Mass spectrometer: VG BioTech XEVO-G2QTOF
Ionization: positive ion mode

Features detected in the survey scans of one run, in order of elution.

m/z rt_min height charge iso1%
251.134 1.59 1.3e2 - -
664.096 1.59 1.2e2 - -
143.037 1.59 1.2e2 - -
175.020 1.59 2.7e2 - -
188.093 1.59 1.8e2 - -
291.956 1.59 1.6e2 - -
190.073 1.60 1.4e2 - -
165.050 1.60 1.4e2 - -
123.057 1.60 1.4e2 - -
158.962 1.61 3.5e2 - -
381.073 1.61 1.8e2 - -
127.042 1.61 1.6e2 - -
332.557 1.61 1.1e2 - -
215.019 1.62 1.7e2 - -
128.951 1.62 2.4e2 - -
242.068 1.62 1.3e2 - -
114.055 1.63 2.2e2 - -
175.027 1.63 1.8e2 - -
277.029 1.64 3.0e2 - -
230.992 1.64 2.2e2 - -
184.979 1.64 1.3e2 - -
428.039 1.65 1.1e2 - -
148.063 1.65 3.4e2 - -
335.947 1.65 2.2e2 - -
113.962 1.65 2.0e2 - -
241.154 1.66 1.8e2 - -
123.058 1.66 1.1e2 - -
175.022 1.66 2.8e2 - -
148.055 1.66 1.9e2 - -
160.097 1.66 1.4e2 - -
148.060 1.67 3.4e2 - -
147.043 1.67 1.7e2 - -
277.034 1.67 1.6e2 - -
189.037 1.67 1.5e2 - -
182.986 1.67 1.3e2 - -
140.007 1.67 1.2e2 - -
381.081 1.67 2.6e2 - -
186.953 1.67 1.4e2 - -
228.967 1.67 1.3e2 - -
205.951 1.67 1.2e2 - -
202.951 1.68 4.0e2 - -
96.960 1.68 1.2e2 - -
335.943 1.68 1.6e2 - -
291.948 1.68 1.6e2 - -
172.064 1.68 1.2e2 - -
206.048 1.68 1.1e2 - -
130.046 1.69 3.4e2 - -
190.069 1.70 2.4e2 - -
143.958 1.70 1.4e2 - -
145.050 1.70 1.4e2 - -
158.116 1.70 1.2e2 - -
332.555 1.70 1.2e2 - -
128.951 1.71 2.8e2 - -
186.957 1.71 1.4e2 - -
291.954 1.71 1.1e2 - -
98.984 1.72 1.2e2 - -
127.037 1.74 2.4e2 - -
139.117 1.74 1.7e2 - -
142.121 1.74 1.6e2 - -
115.039 1.74 1.2e2 - -
277.031 1.75 2.8e2 - -
289.971 1.75 1.7e2 - -
120.079 1.75 1.4e2 - -
524.201 1.75 1.2e2 - -
275.015 1.75 1.1e2 - -
277.069 1.76 3.1e2 - -
137.077 1.76 2.0e2 - -
319.979 1.76 1.7e2 - -
73.028 1.76 1.1e2 - -
119.048 1.76 2.3e2 - -
179.048 1.76 1.7e2 - -
213.978 1.77 1.5e2 - -
242.626 1.77 1.5e2 - -
199.153 1.77 1.1e2 - -
175.087 1.78 3.4e2 - -
227.137 1.78 2.3e2 - -
170.064 1.78 2.0e2 - -
230.988 1.78 1.7e2 - -
109.029 1.78 1.5e2 - -
103.037 1.78 1.4e2 - -
153.127 1.78 1.2e2 - -
166.069 1.79 3.0e2 - -
298.573 1.79 2.4e2 - -
166.082 1.79 2.1e2 - -
321.093 1.79 1.4e2 - -
176.093 1.79 1.2e2 - -
464.212 1.79 1.1e2 - -
139.001 1.81 3.4e2 - -
484.112 1.81 1.6e2 - -
130.963 1.81 1.5e2 - -
209.094 1.81 1.4e2 - -
355.071 1.81 1.3e2 - -
182.991 1.81 1.3e2 - -
160.094 1.81 1.2e2 - -
613.164 1.83 2.3e2 - -
275.570 1.83 1.6e2 - -
227.141 1.83 1.5e2 - -
298.567 1.83 1.3e2 - -
613.158 1.84 2.7e2 - -
474.211 1.84 1.7e2 - -
241.158 1.85 3.9e2 - -
335.945 1.85 1.2e2 - -
176.038 1.85 2.9e2 - -
269.110 1.88 2.6e2 - -
182.984 1.88 2.0e2 - -
381.073 1.88 1.2e2 - -
134.108 1.88 1.2e2 - -
138.056 1.88 1.2e2 - -
212.091 1.89 3.0e2 - -
113.964 1.89 1.6e2 - -
269.150 1.91 3.6e2 - -
308.092 1.91 3.1e2 - -
128.950 1.91 2.9e2 - -
186.075 1.91 2.3e2 - -
169.978 1.91 1.7e2 - -
308.087 1.92 3.6e2 - -
186.078 1.92 2.6e2 - -
186.955 1.92 1.9e2 - -
140.106 1.92 1.7e2 - -
405.094 1.92 1.6e2 - -
137.045 1.93 3.3e2 - -
292.050 1.93 1.8e2 - -
186.070 1.94 2.0e2 - -
341.137 1.94 1.4e2 - -
202.950 1.94 3.3e2 - -
381.081 1.94 1.8e2 - -
184.984 1.94 1.1e2 - -
182.083 1.94 1.1e2 - -
267.099 1.95 2.4e2 - -
169.977 1.95 2.2e2 - -
265.154 1.95 1.4e2 - -
229.154 1.95 3.8e2 - -
476.127 1.95 2.6e2 - -
308.195 1.95 1.5e2 - -
148.062 1.95 1.3e2 - -
258.147 1.95 2.1e2 - -
188.086 1.95 1.7e2 - -
75.025 1.95 1.3e2 - -
355.108 1.95 1.3e2 - -
171.025 1.95 1.1e2 - -
125.063 1.95 1.1e2 - -
163.039 1.96 2.0e2 - -
111.017 1.96 1.8e2 - -
310.058 1.96 1.5e2 - -
232.978 1.96 1.4e2 - -
116.052 1.97 4.1e2 - -
237.086 1.97 3.2e2 - -
202.954 1.97 3.1e2 - -
204.985 1.97 2.3e2 - -
241.157 1.97 3.0e2 - -
157.012 1.97 1.9e2 - -
302.083 1.97 1.6e2 - -
140.071 1.98 1.3e2 - -
291.085 1.98 4.0e2 - -
111.021 1.98 1.9e2 - -
182.080 1.98 1.3e2 - -
298.181 1.98 1.2e2 - -
189.960 1.98 1.2e2 - -
237.089 1.98 2.8e2 - -
130.051 1.98 2.2e2 - -
150.053 1.98 1.2e2 - -
307.083 1.99 3.2e2 - -
205.069 1.99 1.9e2 - -
310.063 1.99 1.9e2 - -
349.088 1.99 1.8e2 - -
127.037 1.99 1.8e2 - -
158.115 1.99 1.4e2 - -
182.988 1.99 1.4e2 - -
147.931 1.99 1.3e2 - -
169.974 1.99 1.3e2 - -
123.041 1.99 1.2e2 - -
151.039 1.99 2.0e2 - -
204.084 1.99 1.8e2 - -
369.062 1.99 1.5e2 - -
197.080 1.99 1.6e2 - -
139.039 1.99 1.2e2 - -
308.092 2.00 2.8e2 - -
138.091 2.00 1.8e2 - -
158.002 2.00 1.4e2 - -
114.053 2.00 2.2e2 - -
113.965 2.00 1.4e2 - -
202.951 2.00 3.8e2 - -
204.078 2.00 2.4e2 - -
291.081 2.00 1.7e2 - -
188.089 2.00 1.4e2 - -
220.065 2.00 1.4e2 - -
167.091 2.00 1.3e2 - -
302.091 2.01 2.2e2 - -
150.059 2.01 1.7e2 - -
128.954 2.01 1.6e2 - -
114.057 2.01 1.6e2 - -
289.054 2.01 1.3e2 - -
259.078 2.01 2.0e2 - -
138.999 2.01 3.2e2 - -
130.048 2.01 2.1e2 - -
182.983 2.01 2.0e2 - -
307.092 2.02 1.9e2 - -
410.151 2.02 1.6e2 - -
163.036 2.02 1.5e2 - -
110.019 2.02 1.8e2 - -
